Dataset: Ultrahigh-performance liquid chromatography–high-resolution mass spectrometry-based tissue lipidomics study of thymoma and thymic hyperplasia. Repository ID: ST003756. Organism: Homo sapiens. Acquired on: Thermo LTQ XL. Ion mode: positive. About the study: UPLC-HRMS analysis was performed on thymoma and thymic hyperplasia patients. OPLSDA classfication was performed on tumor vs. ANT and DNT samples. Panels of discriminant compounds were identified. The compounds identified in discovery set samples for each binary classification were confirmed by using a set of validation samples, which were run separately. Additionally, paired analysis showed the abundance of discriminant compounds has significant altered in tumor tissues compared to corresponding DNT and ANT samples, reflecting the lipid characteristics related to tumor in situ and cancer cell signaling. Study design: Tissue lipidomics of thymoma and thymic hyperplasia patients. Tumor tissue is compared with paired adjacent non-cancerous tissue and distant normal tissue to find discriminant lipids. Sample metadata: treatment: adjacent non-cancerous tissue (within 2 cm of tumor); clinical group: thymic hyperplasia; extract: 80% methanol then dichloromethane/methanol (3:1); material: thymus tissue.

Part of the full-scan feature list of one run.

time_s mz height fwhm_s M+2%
50 616.772 1.5e4 6 -
50 548.333 1.5e4 4 -
50 655.133 1.5e4 5 -
50 264.254 5.6e4 5 -
50 478.292 5.1e4 6 -
50 443.290 5.0e4 5 -
50 692.492 4.8e4 5 -
50 284.331 4.6e4 5 -
50 444.404 3.8e4 5 -
50 732.525 2.3e4 7 -
50 798.565 2.3e4 4 -
50 732.541 2.2e4 5 -
50 506.287 2.1e4 4 -
50 507.327 2.1e4 4 -
50 635.784 2.1e4 6 -
50 369.275 1.9e4 10 -
50 530.403 1.7e4 4 -
50 247.227 1.7e4 4 -
50 479.275 1.7e4 6 -
50 281.296 1.7e4 7 -
50 572.746 1.6e4 6 -
50 287.222 1.5e4 5 -
50 850.104 1.4e4 5 -
50 834.595 1.4e4 8 -
50 842.590 1.4e4 6 -
50 258.243 1.2e4 4 -
51 648.466 5.2e4 5 -
51 604.440 4.6e4 6 25
51 523.301 3.9e4 7 -
51 739.534 3.3e4 5 -
51 776.553 3.0e4 5 -
51 523.244 2.7e4 4 -
51 666.487 2.5e4 7 -
51 783.560 2.5e4 5 -
51 754.539 2.2e4 9 -
51 615.453 1.9e4 7 -
51 805.573 1.9e4 8 -
51 353.121 1.7e4 4 -
51 486.378 1.7e4 4 -
51 557.737 1.6e4 6 -
